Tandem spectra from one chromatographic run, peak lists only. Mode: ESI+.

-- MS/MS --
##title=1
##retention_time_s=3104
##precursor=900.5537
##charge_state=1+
m/e|Height
706.5480|1000
640.5397|474
715.6233|324
882.8224|251
868.6940|205
282.9772|189
841.8514|124
184.1182|78
618.6948|73
888.7185|73
883.6305|73
842.6604|71
885.6361|58
657.7671|53
840.6842|52
857.0336|50
468.2896|50
881.6882|49
469.5696|49
759.6642|44
603.7837|40
865.5537|39
857.6934|38
476.4570|38
690.7670|38
878.7089|37
669.7474|37
543.4078|36

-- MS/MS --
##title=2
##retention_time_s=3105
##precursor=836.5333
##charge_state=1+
m/e|Height
818.6581|1000
651.6903|382
184.0103|256
570.5165|129
801.5806|112
508.5098|107
738.4366|106
790.7898|88
447.2848|87
793.8879|85
694.9034|84
269.2351|82
756.7501|76
769.4729|70
653.7008|68
564.3940|63
185.1948|61
677.5052|59
649.4796|58
534.6155|53
208.0004|52
678.4955|51
723.6146|37
819.2876|37
777.5815|33
196.1917|32

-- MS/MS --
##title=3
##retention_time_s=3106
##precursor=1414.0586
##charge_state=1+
m/e|Height
707.5587|1000
706.5999|819
708.5426|284
721.5884|155
720.5914|104
890.6091|74
889.5912|47
722.5853|45
1354.0577|38
1355.0336|31

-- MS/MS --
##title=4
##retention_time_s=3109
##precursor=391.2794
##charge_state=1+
m/e|Height
261.2848|1000
345.4132|726
299.2840|694
229.1564|645
335.0205|597
166.9487|509
181.0050|483
125.1018|471
168.8850|107

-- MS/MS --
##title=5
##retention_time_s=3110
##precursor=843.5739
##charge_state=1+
m/e|Height
825.5768|1000
661.5970|725
787.4409|494
800.8608|457
531.3633|455
826.1945|436
731.3502|421
824.8580|409
811.4460|406
581.3512|369
505.2922|324
750.5951|309
802.7262|274
188.9854|222
240.2033|205
462.8028|151
473.1845|144
608.8462|130
685.0897|126
374.1100|124
365.8192|120
536.2722|95
695.3540|91
404.2372|90
763.1851|85

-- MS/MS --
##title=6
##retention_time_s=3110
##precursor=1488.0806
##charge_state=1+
m/e|Height
782.6312|1000
706.5886|841
783.6121|437
707.5830|264
796.6261|140
720.5907|122
797.6427|59
782.0024|58
965.6549|54
889.6415|53
721.6600|43
1429.1124|41

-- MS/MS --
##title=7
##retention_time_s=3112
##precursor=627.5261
m/e|Height
341.3008|1000
627.5261|639
95.0844|258
203.1764|201
119.0841|176
109.0998|158
91.0531|141
133.0995|126
105.0686|110
93.0687|106
395.3100|97
97.1000|91
123.1154|90
131.0839|76
121.0996|73
147.1148|69
107.0842|66
267.2645|63
269.2230|53
117.0684|51
111.1157|48
171.1145|46
145.0992|41
137.1307|40
175.1459|40
157.0992|39
161.1304|37
135.1149|37

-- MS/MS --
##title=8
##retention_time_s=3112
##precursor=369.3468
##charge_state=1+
m/e|Height
369.3469|1000
161.1305|206
147.1150|205
135.1152|158
109.0999|113
175.1458|103
95.0845|85
149.1306|85
259.2386|83
243.2076|79
215.1766|73
189.1613|69
257.2232|63
123.1154|62
287.2697|62
203.1767|62
233.2234|59
121.0997|52
273.2544|49
163.1462|48
229.1920|48
247.2389|38
201.1611|37
97.1001|36
133.0995|36
217.1922|33
205.1921|32
219.2078|31

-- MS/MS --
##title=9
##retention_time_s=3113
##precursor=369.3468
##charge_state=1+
m/e|Height
243.2605|1000
257.2059|470
273.2989|467
259.3195|422
189.2352|415
175.2132|330
135.0806|327
161.1272|257
215.1906|245
233.1932|227
149.1564|207
231.2287|207
285.2206|205
229.1839|189
203.1200|179
147.1076|151
191.1544|130
187.0757|126
177.1270|115
205.2052|114
313.3199|107
201.2104|100
151.1924|91
247.2709|86
173.1714|84
121.1531|66
109.0975|57
221.2700|52

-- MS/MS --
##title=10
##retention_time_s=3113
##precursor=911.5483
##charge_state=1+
m/e|Height
651.5781|1000
283.0123|561
629.6289|273
669.6226|63
650.7889|39
652.2679|39

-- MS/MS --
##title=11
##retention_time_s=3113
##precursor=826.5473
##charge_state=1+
m/e|Height
120.9645|1000
184.0706|946
368.3189|792
339.2845|763
340.2880|729
367.3157|706
459.2420|568
460.2449|535
488.2761|506
487.2721|463
222.0106|165
194.9998|127
362.2703|97
361.2660|96
389.2979|88
390.3009|83
685.4153|49
95.0846|37

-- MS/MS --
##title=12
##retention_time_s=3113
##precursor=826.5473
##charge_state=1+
m/e|Height
460.2857|1000
487.4424|999
488.3485|699
459.3963|611
808.5952|378
766.3760|183
646.7275|181
339.3837|169
688.6301|155
664.7758|151
184.1743|133
382.2815|129
746.6913|121
632.5547|120
767.4327|119
648.8639|109
282.2297|102
628.7001|101
426.0592|92
223.9591|86
807.3398|73
685.9055|64
518.3529|56
443.6928|47
662.4104|47
222.9940|40
583.5496|38
605.6481|37

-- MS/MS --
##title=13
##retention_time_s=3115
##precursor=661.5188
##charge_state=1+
m/e|Height
502.4908|1000
520.5009|652
264.2648|567
280.2596|220
121.0994|38
135.1149|37

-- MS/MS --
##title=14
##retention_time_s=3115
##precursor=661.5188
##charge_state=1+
m/e|Height
520.5877|1000
265.0858|600
537.4758|530
644.3829|260
605.4383|245
377.2614|192
396.7094|171
485.3391|170
617.2843|162
639.4430|129
643.0574|120
483.4963|111
447.5293|90
601.2889|83
248.0950|76
588.6458|46

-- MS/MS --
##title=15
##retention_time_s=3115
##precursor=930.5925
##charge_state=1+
m/e|Height
670.6263|1000
912.7267|627
302.0626|465
299.0052|409
669.6266|328
751.6617|297
615.6454|276
664.5249|256
630.7020|254
301.0107|250
650.3259|242
473.5775|230
331.1788|217
902.8322|207
592.5154|194
530.4431|177
747.4974|167
606.5516|149
623.2611|148
300.1440|145
322.0069|143
614.1575|142
631.6539|138
549.6565|138
695.4280|138
876.7817|119
632.6426|118
833.4707|116

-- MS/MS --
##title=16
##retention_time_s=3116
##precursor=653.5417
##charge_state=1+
m/e|Height
95.0844|1000
653.5410|902
91.0531|716
119.0840|662
109.0998|609
105.0685|575
93.0687|472
133.0993|403
131.0838|360
97.0999|338
123.1152|297
107.0842|283
145.0990|280
117.0683|271
121.0996|248
203.1763|237
341.3006|234
147.1147|175
111.1153|163
129.0682|154
143.0835|147
137.1305|130
171.1144|126
161.1305|120
135.1150|115
267.2646|112
159.1146|110
157.0990|104

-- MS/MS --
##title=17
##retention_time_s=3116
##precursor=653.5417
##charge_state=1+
m/e|Height
341.3036|1000
653.5376|543
369.2457|290
367.3522|188
295.2066|171
267.1693|115
203.1097|108
185.1344|84
269.1876|74
215.1514|73
183.0550|69
351.2889|66
157.1107|57
241.1685|56
145.0847|55
171.0923|54
225.1136|54
243.2495|51
201.0730|50
213.2031|50
313.3161|49
169.0948|48
197.1193|47
143.0224|45
249.2179|44
239.1269|43
141.0151|42
155.0843|42

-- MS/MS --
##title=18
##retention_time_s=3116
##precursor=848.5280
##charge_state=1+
m/e|Height
222.0105|1000
120.9645|461
124.0352|159
649.5074|56
341.3006|54
102.0536|50

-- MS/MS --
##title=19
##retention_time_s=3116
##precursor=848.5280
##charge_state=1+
m/e|Height
221.9309|1000
649.5508|718
747.4889|676
627.6443|168
564.3576|54

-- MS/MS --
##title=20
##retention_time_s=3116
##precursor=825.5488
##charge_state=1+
m/e|Height
339.2846|1000
367.3156|999
459.2420|754
120.9645|712
487.2722|658
222.0106|339
361.2663|128
389.2972|126
195.0001|103
184.0706|83
604.5286|40
223.0141|33

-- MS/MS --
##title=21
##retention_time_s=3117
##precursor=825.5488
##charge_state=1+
m/e|Height
459.2785|1000
487.3469|577
807.8751|368
645.7764|275
486.5158|183
301.1746|158
339.3857|151
663.7290|148
361.2984|92
782.6373|85
671.6394|78
627.4475|76
222.9691|73
571.4731|73
637.3272|68
376.2671|66
367.4033|61
644.6550|51
662.7384|49
407.4990|48
727.8816|47
487.9757|41
512.2881|39
691.4257|38
697.4656|32

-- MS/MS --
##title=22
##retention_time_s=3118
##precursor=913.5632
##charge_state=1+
m/e|Height
283.0149|1000
284.0185|258
184.0706|178
285.0191|171
631.5483|149
653.5328|76
341.3004|46
630.5433|45
265.0048|42
369.2737|36
313.2486|30

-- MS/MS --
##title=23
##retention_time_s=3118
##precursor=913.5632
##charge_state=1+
m/e|Height
653.5584|1000
282.9338|613
652.5443|524
651.5493|229
631.5843|218
283.9477|157
630.5676|107
284.9637|105
671.5531|58
629.4924|57
670.5516|40

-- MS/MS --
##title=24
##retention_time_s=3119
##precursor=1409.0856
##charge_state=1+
m/e|Height
889.6107|1000
706.5618|767
703.5840|589
720.5841|69
717.5249|32

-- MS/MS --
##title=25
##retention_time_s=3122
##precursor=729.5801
m/e|Height
184.0321|1000
670.5093|811
669.5253|702
711.5874|155
546.4922|98
545.4955|92
671.5055|37

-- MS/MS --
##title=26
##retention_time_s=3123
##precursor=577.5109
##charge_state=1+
m/e|Height
577.5106|1000
95.0843|745
109.0997|548
121.0995|343
97.0999|332
135.1149|329
123.1152|301
265.2489|187
111.1153|169
137.1307|139
149.1304|138
239.2332|104
107.0841|93
247.2388|88
93.0687|87
237.2182|72
151.1458|68
163.1462|60
125.1303|45
165.1615|43
219.2074|40
153.1247|36
267.2643|35
139.1091|30
97.0638|25
177.1609|24
167.1405|24
111.0793|23

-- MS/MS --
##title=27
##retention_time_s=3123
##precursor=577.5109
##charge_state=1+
m/e|Height
265.1979|1000
239.1270|527
237.2183|385
341.2261|329
247.2450|233
503.6031|225
267.2693|161
321.2499|155
149.1544|138
559.3329|121
293.2354|110
266.1456|101
137.1101|94
151.0853|89
165.1622|81
249.2037|73
135.0395|66
121.0615|61
153.1099|57
163.0840|56
177.1442|54
521.4888|53
123.1458|53
323.3607|53
560.5018|53
297.2436|47
240.2452|46
313.3187|43

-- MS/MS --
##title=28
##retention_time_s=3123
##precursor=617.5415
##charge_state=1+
m/e|Height
95.0844|1000
109.0998|597
97.1000|287
121.0995|275
123.1152|270
93.0687|205
135.1149|181
107.0842|163
617.5411|132
111.1153|108
137.1306|98
147.1145|90
149.1303|83
133.0992|76
161.1306|62
91.0530|59
175.1455|50
151.1459|40
105.0685|35
119.0840|35
163.1457|35
125.0947|34
277.2500|32
139.1104|31

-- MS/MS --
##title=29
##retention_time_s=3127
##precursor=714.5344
m/e|Height
184.0316|1000
476.2216|75

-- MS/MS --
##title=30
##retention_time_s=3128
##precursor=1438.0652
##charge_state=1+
m/e|Height
732.6147|1000
706.5568|981
746.5565|151
720.6027|139
731.8197|106
707.5676|83
889.6403|72
730.6356|67
1379.0908|61
915.6669|60
733.5767|37

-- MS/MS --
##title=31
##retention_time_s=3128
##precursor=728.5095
m/e|Height
146.9799|1000
545.4465|842
184.0709|675
669.4380|662
523.4650|461
728.5097|434

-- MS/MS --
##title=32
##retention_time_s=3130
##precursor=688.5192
m/e|Height
184.0386|1000
671.3639|333
632.7234|324
247.1910|303
387.3373|236
595.7008|234
642.3812|229
499.3930|168
448.1149|133
575.2845|120
615.8432|112
177.1878|106
657.3257|102
367.1913|96
628.6070|73
205.1715|73
685.4041|68
514.1367|55

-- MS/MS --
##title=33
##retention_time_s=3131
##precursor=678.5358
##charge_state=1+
m/e|Height
184.0918|1000
666.4416|741
554.1979|351
284.1013|349
171.1349|323
555.3412|311
604.3885|187
533.3635|186
367.4551|110
621.2966|101
574.3629|88

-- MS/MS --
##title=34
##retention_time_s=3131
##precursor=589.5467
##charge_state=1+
m/e|Height
97.1000|1000
111.1154|562
95.0845|540
589.5516|479
109.1000|421
121.0993|217
123.1152|184
349.3069|139
107.0841|115
135.1149|114
291.2639|90
125.1311|88
149.1301|88
184.0673|84
165.1620|69
137.1321|59
272.9475|56
118.0623|53
189.1617|51
116.9720|49
390.8817|49
336.1753|48
413.8370|47
382.8199|47
258.9234|45
187.8235|44
516.3571|43
489.9663|43

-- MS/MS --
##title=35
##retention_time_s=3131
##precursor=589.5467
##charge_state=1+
m/e|Height
281.2576|1000
589.5510|581
307.2664|545
349.2992|312
347.3720|281
263.3167|278
163.1387|260
289.2912|250
225.2363|191
141.1101|190
282.1908|173
155.0893|161
233.2042|154
251.1490|145
177.1424|111
497.6945|108
226.2590|108
135.0409|101
153.1037|87
195.0923|83
329.3824|80
227.2569|75
219.2148|73
575.2667|69
573.0459|69
145.0604|68
249.1805|65
149.1287|63

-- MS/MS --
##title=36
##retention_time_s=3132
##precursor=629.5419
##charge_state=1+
m/e|Height
341.3008|1000
629.5417|942
95.0844|750
109.0999|476
121.0996|439
93.0688|283
107.0842|274
135.1150|261
123.1153|240
97.1000|232
395.3099|138
111.1157|128
119.0841|123
91.0531|120
105.0684|110
271.2382|107
97.0636|104
163.1462|101
137.1308|100
131.0838|100
133.0995|98
159.1150|98
267.2646|97
339.2842|94
149.1304|93
177.1615|84
205.1922|83
147.1151|81

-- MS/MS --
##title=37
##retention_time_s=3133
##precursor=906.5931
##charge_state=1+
m/e|Height
888.7437|1000
847.8022|792
847.0486|734
889.4563|535
586.3190|407
415.3160|392
627.8984|362
504.5210|347
429.2093|260
652.7023|238
743.6774|235
806.7073|208
322.1069|198
628.5411|194
599.0078|173
520.3710|158
348.7781|135
594.7251|134
650.5169|133
694.9312|130
744.6326|123
476.5423|120
183.9853|120
863.4038|114
606.8346|109
529.2964|93
817.6158|91
758.1224|82

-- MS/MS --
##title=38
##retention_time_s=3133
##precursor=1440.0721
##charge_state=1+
m/e|Height
733.5663|1000
707.5780|895
706.6002|787
732.5933|767
734.5479|313
708.5721|192
747.6029|155
721.5626|138
720.5796|122
746.5755|97
1379.9797|73
916.6204|71
890.6666|61
748.6469|57
915.5496|50
1381.0474|43
889.6552|42
722.6958|34

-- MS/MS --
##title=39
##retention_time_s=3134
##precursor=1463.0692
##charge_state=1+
m/e|Height
732.6290|1000
746.6340|152
757.6232|104
706.6146|93
707.6400|89
756.6123|83
733.6183|73
915.6019|64
731.7877|38
758.7224|32

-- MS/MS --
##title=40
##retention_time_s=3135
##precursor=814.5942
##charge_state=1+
m/e|Height
796.4410|1000
184.0533|937
756.9031|454
716.5582|341
515.3525|321
576.2971|217
753.6897|182
787.1223|160
628.6385|145
221.8405|138
729.7008|129
564.7572|95
483.1906|85
472.5053|83
445.8135|73
171.8493|62

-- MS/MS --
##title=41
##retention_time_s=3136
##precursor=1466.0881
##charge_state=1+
m/e|Height
733.6205|1000
732.6646|911
734.5820|262
747.6042|158
746.5990|130
916.6921|69
915.6691|56
748.6427|42
1406.0948|41

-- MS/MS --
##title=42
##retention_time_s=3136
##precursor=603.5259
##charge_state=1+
m/e|Height
95.0844|1000
603.5261|680
109.0999|671
121.0996|393
97.1000|370
135.1151|364
123.1153|311
149.1304|213
93.0688|212
265.2489|204
111.1155|199
107.0843|169
137.1307|141
341.3008|106
133.0995|104
263.2332|103
247.2388|100
163.1460|98
151.1460|82
119.0841|76
161.1304|67
105.0687|58
175.1458|57
147.1146|56
153.1255|55
165.1616|53
91.0531|53
97.0639|48

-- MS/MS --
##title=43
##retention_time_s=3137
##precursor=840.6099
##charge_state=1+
m/e|Height
822.7441|1000
184.1539|622
781.5371|302
753.5945|278
657.4668|220
655.5729|179
804.6971|152
794.4580|141
479.5060|134
740.7380|133
743.6860|112
666.3327|107
816.1016|107
576.7875|99
782.2238|93
562.6387|92
755.7567|89
575.3029|70
462.5616|67
798.8521|63
797.4626|56
492.2527|56
742.6505|55
741.5710|52
502.2306|48
196.9520|45
528.3207|42
522.1536|35

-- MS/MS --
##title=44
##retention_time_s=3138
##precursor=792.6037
m/e|Height
733.5151|1000
609.5436|158
184.0180|151
607.5530|92
774.6742|79
651.6318|74
734.5397|73
605.5739|46
634.4908|33

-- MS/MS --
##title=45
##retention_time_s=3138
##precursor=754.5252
m/e|Height
571.4615|1000
146.9798|893
695.4530|705
754.5259|446
549.4805|430
184.0708|167

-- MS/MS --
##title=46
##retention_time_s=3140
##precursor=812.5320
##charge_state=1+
m/e|Height
184.0705|1000
341.3003|147
207.9950|137
627.5234|107
605.5361|36

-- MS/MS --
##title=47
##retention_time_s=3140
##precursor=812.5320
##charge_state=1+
m/e|Height
627.5620|1000
753.5355|213
714.6803|195
794.5396|187
725.6056|97
183.9575|89
605.5405|36
207.9744|34
341.3038|33
754.5729|32
628.5704|31
508.3485|31

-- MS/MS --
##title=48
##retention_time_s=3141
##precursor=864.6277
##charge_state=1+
m/e|Height
540.6108|1000
846.6736|186
679.6307|161
702.6553|150
522.5518|56
805.7205|56
608.5575|53
476.3234|43
462.5532|40
420.1419|38
766.6714|38
733.6348|34
443.3321|32
732.9204|31

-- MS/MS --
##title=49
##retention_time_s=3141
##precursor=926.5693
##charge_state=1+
m/e|Height
732.6570|1000
908.7208|260
666.7180|247
684.7142|107
644.2679|78
603.6519|78
283.1329|65
909.9244|57
886.8772|56
866.6652|53
867.7090|53
733.6904|48
605.0019|48
686.6317|47
459.2947|47
577.2058|38
401.3710|37
721.7921|37
641.3873|36
564.3991|36
431.3297|35
224.9543|34
870.2795|33
827.5421|33
358.1372|32
538.1664|32
664.6744|30

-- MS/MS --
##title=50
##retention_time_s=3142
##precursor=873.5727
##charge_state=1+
m/e|Height
613.6692|1000
688.7904|212
591.7457|166
282.9914|83
855.8185|77
587.4320|75
590.7098|70
549.7708|52
589.4781|38
864.5845|37
631.7842|35
814.8207|33
687.6915|32
569.4869|32
552.8165|31
547.5395|31

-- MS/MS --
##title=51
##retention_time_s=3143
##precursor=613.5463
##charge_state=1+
m/e|Height
119.0841|1000
91.0531|697
95.0844|660
203.1767|626
255.2284|596
287.2319|564
283.2592|551
133.0994|539
284.2620|538
109.0999|538
121.0993|518
93.0687|455
256.2309|449
131.0838|414
521.5075|412
105.0682|401
97.1000|396
269.2216|352
171.1148|316
117.0679|264
107.0841|237
123.1154|235
145.0983|234
185.1308|223
157.0996|221
111.1150|219
123.0788|213
99.1157|191

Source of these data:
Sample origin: Homo sapiens
Acquired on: LTQ Orbitrap Velos
Time: 48 h
Material: cultured lung cells, lipid extract
Strain: Calu-3
Treatment: mock infection
Extract: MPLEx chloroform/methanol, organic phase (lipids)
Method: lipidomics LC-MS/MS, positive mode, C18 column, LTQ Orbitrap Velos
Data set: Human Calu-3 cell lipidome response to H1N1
